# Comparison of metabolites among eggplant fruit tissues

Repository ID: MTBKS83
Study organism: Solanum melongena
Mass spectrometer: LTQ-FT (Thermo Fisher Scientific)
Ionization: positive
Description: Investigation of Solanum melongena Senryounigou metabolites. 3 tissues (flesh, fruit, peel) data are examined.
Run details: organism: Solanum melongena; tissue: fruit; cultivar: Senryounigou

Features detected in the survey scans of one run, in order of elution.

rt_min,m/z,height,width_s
27.74,496.323,7.3e3,94
27.78,665.318,1.1e4,20
27.78,682.344,5.9e3,15
27.78,647.307,5.5e3,18
27.81,496.339,3.0e4,87
27.89,235.180,1.4e4,9
28.03,524.363,4.1e3,33
28.11,561.354,3.6e3,18
28.22,524.363,4.4e3,18
28.41,235.180,1.4e4,47
28.41,482.324,5.0e3,130
28.45,726.391,3.5e3,9
28.48,235.181,1.4e4,9
28.48,525.374,5.9e3,148
28.48,524.352,4.1e3,145
28.67,524.372,4.0e4,159
28.67,524.382,7.6e3,43
28.67,524.363,5.5e3,47
28.67,524.391,5.1e3,146
28.83,568.325,5.1e3,19
28.91,378.025,3.5e3,904
28.99,235.181,1.4e4,10
29.03,524.382,6.3e3,19
29.07,380.032,9.9e3,111
29.11,235.180,1.4e4,39
29.11,508.268,6.2e3,12
29.15,677.317,4.0e3,17
29.36,379.039,3.5e3,245
29.49,524.382,4.8e3,55
29.61,540.947,4.0e3,188
29.78,235.181,1.5e4,10
29.95,235.180,1.4e4,50
29.95,550.314,9.9e3,13
30.08,696.359,1.2e4,19
30.13,679.333,1.7e4,19
30.40,1132.742,3.5e3,288
30.44,510.282,4.8e3,10
30.74,540.612,3.8e3,114
31.05,235.180,1.4e4,68
31.09,378.041,4.0e3,36
31.35,564.339,4.5e3,11
31.35,663.301,3.7e3,28
31.39,235.180,1.4e4,39
31.48,552.330,1.8e4,12
31.52,269.069,4.5e3,18
31.52,534.320,3.8e3,9
31.63,269.080,1.0e5,13
31.63,537.155,6.5e4,10
31.63,270.084,2.9e4,15
31.63,269.076,2.1e4,10
31.63,269.084,1.7e4,15
31.63,269.073,1.5e4,13
31.63,646.110,1.0e4,20
31.63,537.135,1.0e4,10
31.63,134.539,7.2e3,13
31.63,644.112,4.6e3,20
31.63,753.363,3.5e3,13
31.67,584.359,4.3e4,10
31.67,269.075,2.1e4,13
31.67,877.355,1.9e4,17
31.67,269.071,1.4e4,10
31.67,316.284,1.2e4,10
31.67,584.371,6.8e3,8
31.67,134.540,6.5e3,8
31.67,134.540,3.6e3,13
31.70,584.335,5.6e3,10
31.70,317.288,4.5e3,8
31.70,316.278,3.4e3,8
31.77,1123.703,3.7e3,17
31.88,485.287,4.5e3,35
31.93,552.330,7.9e3,13
32.15,380.032,9.2e3,103
32.15,680.328,5.0e3,40
32.19,663.301,3.6e3,42
32.37,235.180,1.5e4,39
32.37,380.032,8.6e3,11
32.82,665.317,1.3e4,28
32.82,380.032,9.5e3,197
32.82,682.344,4.1e3,26
32.99,318.300,7.8e3,13
33.07,235.180,1.6e4,73
33.07,540.613,4.1e3,15
33.42,235.181,1.5e4,10
33.73,694.401,3.4e4,13
33.73,677.374,2.9e4,13
33.73,659.364,1.4e4,10
33.73,497.311,7.8e3,10
33.73,677.343,5.7e3,13
33.73,694.369,5.6e3,10
33.73,266.232,5.2e3,34
33.73,515.322,4.2e3,10
33.73,677.394,3.7e3,10
33.77,404.207,7.2e3,13
33.77,762.212,4.5e3,16
33.77,764.209,4.3e3,16
33.81,266.233,5.0e3,21
33.85,682.344,4.0e3,31
33.90,665.317,1.2e4,31
34.11,235.180,1.5e4,70
34.37,715.555,2.3e4,296
34.37,235.181,1.5e4,11
34.42,694.401,8.0e3,11
34.42,677.374,4.7e3,11
34.59,540.947,4.0e3,13
34.67,714.483,4.9e3,290
34.67,714.572,4.1e3,283
34.80,715.522,3.6e3,259
34.97,476.245,5.5e3,9
35.00,476.262,1.6e4,11
35.00,476.267,1.1e4,14
35.00,960.558,7.7e3,11
35.00,476.255,7.5e3,11
35.00,1189.823,4.8e3,11
35.00,477.265,3.4e3,11
35.04,476.277,1.0e5,11
35.04,235.180,1.7e4,52
35.04,520.267,7.4e3,14
35.04,238.137,5.6e3,11
35.04,238.135,5.2e3,11
35.20,485.287,1.1e4,39
35.20,595.288,1.0e4,13
35.20,612.315,4.2e3,13
35.24,714.552,4.2e4,303
35.33,235.181,1.4e4,10
35.41,469.354,3.6e3,301
35.58,235.181,1.4e4,10
35.58,714.518,6.8e3,304
35.62,716.559,6.5e3,293
35.71,476.277,1.8e4,12
35.79,235.181,1.5e4,10
35.87,696.417,2.1e4,13
35.87,661.380,6.8e3,13
35.92,679.391,2.0e4,13
36.22,235.180,1.6e4,41
36.70,1102.702,9.0e3,1395
36.87,702.507,3.6e3,67
37.05,609.294,3.4e3,311
37.08,235.181,1.4e4,10
37.16,235.180,1.6e4,38
37.16,518.352,5.0e3,24
37.20,380.032,9.2e3,114
37.24,518.324,3.1e5,15
37.24,1035.640,2.2e4,11
37.24,259.160,1.3e4,15
37.24,259.158,1.3e4,13
37.24,259.163,8.6e3,13
37.28,518.359,4.4e3,15
37.38,376.306,4.9e3,13
37.49,239.142,8.3e3,8
37.52,655.390,5.7e3,10
37.56,478.283,3.6e4,12
37.56,1118.723,2.2e4,683
37.56,378.035,1.3e4,71
37.56,239.145,1.2e4,12
37.56,1101.698,1.2e4,1505
37.56,478.314,1.0e4,17
37.56,478.256,6.6e3,14
37.56,239.137,4.6e3,12
37.56,955.490,4.4e3,12
37.56,1132.674,4.0e3,12
37.56,239.149,3.7e3,12
37.59,478.292,3.7e5,12
37.59,478.277,4.7e4,14
37.59,955.578,3.9e4,12
37.59,239.143,1.9e4,12
37.59,235.180,1.7e4,30
37.59,479.280,1.2e4,14
37.59,239.147,1.0e4,10
37.59,955.520,5.7e3,10
37.59,1432.864,5.4e3,8
37.59,955.458,5.1e3,10
37.62,478.301,2.9e4,12
37.65,376.306,6.5e3,13
37.69,235.181,1.4e4,9
37.85,522.283,1.6e4,18
37.85,714.507,9.5e3,293
37.98,235.181,1.5e4,10
38.06,518.344,5.9e3,17
38.10,518.324,5.4e4,17
38.14,497.311,3.4e4,12
38.14,532.348,1.7e4,12
38.14,515.322,1.6e4,12
38.30,597.303,1.5e4,16
38.30,614.330,6.9e3,16
38.34,478.292,8.2e4,14
38.34,235.181,1.5e4,9
38.34,478.277,1.2e4,14
38.34,1074.591,4.5e3,11
38.34,239.143,4.4e3,14
38.38,478.310,6.4e3,16
38.49,655.390,7.7e3,10
38.49,672.417,6.0e3,15
38.54,710.484,3.7e3,198
38.76,515.322,7.3e3,13
38.76,681.406,3.9e3,11
38.76,532.348,3.7e3,10
39.02,293.211,7.3e3,13
39.02,715.510,5.9e3,272
39.10,738.529,4.1e3,155
39.10,702.507,3.9e3,145
39.10,738.471,3.6e3,143
39.19,235.180,1.6e4,61
39.19,380.032,9.5e3,96
39.28,235.181,1.4e4,11
39.41,740.513,3.5e3,126
39.46,235.181,1.3e4,11
39.50,833.518,3.8e3,146
39.59,599.409,4.1e3,13
39.72,739.511,1.4e4,182
39.72,235.180,1.4e4,21
39.72,762.529,3.6e3,131
39.89,738.507,3.1e4,184
39.93,745.502,9.2e3,194
40.07,235.180,1.6e4,51
40.16,540.612,4.4e3,45
40.29,709.481,7.1e3,192
40.29,756.554,4.5e3,216
40.33,380.032,9.2e3,29
40.43,235.181,1.4e4,11
40.47,540.947,4.4e3,58
40.47,746.506,3.9e3,188
40.64,235.181,1.7e4,10
40.72,455.298,7.2e3,12
40.76,260.165,8.0e3,8
40.76,534.364,5.7e3,10
40.76,517.337,3.7e3,12
40.76,499.327,3.4e3,12
40.79,378.035,1.4e4,249
40.79,380.032,9.4e3,56
40.85,454.279,1.6e4,18
40.85,454.265,6.3e3,14
40.85,454.273,5.5e3,15
40.88,454.293,1.6e5,18
40.88,907.578,2.8e4,13
40.88,520.283,6.7e3,17
40.88,227.143,6.0e3,15
40.88,227.145,5.4e3,18
40.88,227.147,5.2e3,15
40.88,260.161,4.6e3,21
40.88,907.608,3.6e3,13
40.88,455.283,3.5e3,19
40.92,520.339,5.0e5,19
40.92,1039.671,5.0e4,13
40.92,973.626,3.2e4,15
40.92,260.166,2.2e4,19
40.92,260.170,1.5e4,17
40.92,260.168,1.4e4,21
40.92,260.173,6.8e3,19
40.92,454.286,6.5e3,17
40.92,260.159,6.1e3,19
40.92,260.667,5.6e3,19
40.92,1128.614,5.5e3,17
40.92,260.175,5.5e3,19
40.92,260.157,5.0e3,19
40.92,521.306,4.7e3,23
40.92,907.553,3.7e3,11
40.92,173.444,3.6e3,15
40.92,173.443,3.5e3,17
40.95,1139.653,1.7e4,251
40.95,973.565,4.1e3,13
40.95,260.177,3.6e3,21
41.11,235.180,1.6e4,13
41.31,710.484,3.7e3,144
41.31,833.518,3.5e3,66
41.49,685.481,6.1e3,284
41.49,540.612,3.5e3,47
41.54,709.481,7.0e3,267
41.63,295.227,4.2e3,19
41.81,702.507,4.2e3,62
41.81,934.646,3.4e3,58
41.95,686.484,3.5e3,323
42.03,746.505,4.0e3,149
42.07,433.235,3.8e3,19
42.11,378.038,3.5e3,26
42.15,235.181,1.4e4,9
42.19,520.340,1.4e5,26
42.22,520.322,2.0e4,26
42.22,235.180,1.7e4,64
42.22,520.350,1.5e4,23
42.22,520.303,1.1e4,23
42.22,520.313,9.6e3,23
42.22,260.166,6.5e3,21
42.22,521.363,6.1e3,23
42.22,260.168,4.9e3,21
42.22,520.368,4.8e3,23
42.22,1039.671,4.4e3,16
42.58,235.180,1.6e4,35
42.58,740.523,7.4e3,122
42.76,711.496,3.5e3,298
42.76,741.526,3.5e3,122
42.81,540.947,3.7e3,30
42.99,235.180,1.6e4,22
42.99,378.035,1.6e4,76
42.99,380.032,9.5e3,104
42.99,1133.745,6.7e3,314
43.18,295.227,3.4e3,13
43.26,573.303,1.5e4,26
43.31,555.293,1.3e4,29
43.35,614.486,1.7e4,59
43.43,775.536,2.1e4,62
43.43,1102.701,8.3e3,359
43.43,1120.728,5.0e3,750
43.47,613.483,4.7e4,59
43.47,1132.741,1.1e4,503
43.47,937.589,9.6e3,51
43.51,613.508,3.8e3,56
43.51,780.554,3.6e3,197
43.56,776.539,1.0e4,62
43.56,613.496,5.2e3,56
43.56,613.471,3.7e3,43
43.60,1118.722,2.5e4,242
43.60,954.615,1.4e4,64
43.64,1101.698,1.3e4,333
43.64,1118.691,5.9e3,821
43.73,1119.726,1.5e4,931
43.77,235.181,1.4e4,10
43.77,736.492,5.5e3,102
43.77,379.038,3.5e3,88
43.85,235.180,1.5e4,43
44.10,339.345,3.6e3,36
44.29,338.342,1.9e4,71
44.29,235.180,1.6e4,50
44.42,1123.707,4.0e3,29
45.24,1123.704,4.1e3,23
45.29,235.180,1.7e4,89
45.47,811.419,4.1e3,272
46.08,1134.748,4.3e3,154
46.31,378.035,1.4e4,261
46.50,380.032,9.9e3,72
46.55,235.180,1.6e4,36
46.55,764.532,6.4e3,37
46.55,585.452,3.4e3,34
47.07,235.180,1.6e4,39
47.44,509.287,4.0e3,53
47.53,235.180,1.6e4,36
47.53,378.036,1.1e4,21
47.62,391.291,3.6e3,39
47.70,391.274,3.7e3,44
47.74,391.284,2.5e4,47
48.13,235.181,1.8e4,11
48.18,378.035,1.5e4,36
48.18,380.032,1.0e4,42
48.22,235.180,1.9e4,27
48.22,1139.697,3.4e3,117
48.41,1123.705,6.2e3,41
48.59,235.180,1.5e4,36
48.92,607.292,3.6e3,40
48.97,608.295,3.4e3,42
49.02,235.180,1.4e4,17
49.30,235.180,1.5e4,25
49.86,235.180,1.4e4,31
49.86,391.284,3.6e3,48
49.91,707.465,6.6e3,269
50.19,235.180,1.5e4,40
50.29,380.032,7.5e3,57
50.76,235.180,1.5e4,31
51.09,708.468,4.2e3,270
51.18,235.180,1.8e4,37
51.23,1139.697,3.9e3,116
51.23,1124.708,3.7e3,96
51.27,1139.653,2.9e4,321
51.27,235.181,1.8e4,11
51.27,378.035,1.5e4,325
51.27,724.492,4.8e3,250
51.27,1139.614,4.3e3,248
51.27,727.511,4.2e3,14
51.27,726.508,4.2e3,102
51.89,235.180,1.5e4,51
51.89,709.481,6.8e3,102
52.64,235.180,1.4e4,42
52.92,871.554,5.4e3,206
53.01,873.581,9.4e3,203
53.01,871.599,5.3e3,200
53.01,1124.708,5.2e3,39
53.10,235.180,1.5e4,47
53.20,871.574,3.8e4,209
53.34,871.626,3.7e3,200
53.38,871.525,4.2e3,197
53.57,1123.705,6.9e3,17
53.57,1123.736,3.7e3,106
53.84,235.180,1.4e4,49
54.02,282.279,2.2e4,18
54.29,1102.718,3.4e3,20
54.47,1124.708,4.0e3,17
54.61,235.180,1.5e4,31
54.66,380.032,7.4e3,150
54.71,885.553,5.3e3,133
54.75,1132.740,1.9e4,65
54.75,714.552,1.4e4,42
54.80,806.578,3.5e3,37
54.94,613.483,1.6e4,34
54.94,792.563,7.3e3,42
54.94,775.536,4.3e3,40
55.42,1102.716,3.4e3,23
55.51,1123.676,2.6e4,615
55.51,235.180,1.4e4,52
55.51,378.035,1.2e4,142
55.56,1124.709,5.1e3,114
55.66,1123.758,3.8e3,241
55.80,235.180,1.3e4,34
55.94,1123.705,8.6e3,106
55.94,1123.736,4.0e3,49
56.18,1102.712,3.6e3,17
56.23,235.180,1.2e4,20
56.52,235.180,1.1e4,33
56.56,551.425,6.7e3,20
56.56,568.428,4.9e3,23
56.56,552.428,4.1e3,14
56.61,714.552,1.4e4,20
56.66,1141.659,8.6e3,94
56.66,1139.698,5.3e3,88
56.66,1139.614,4.9e3,97
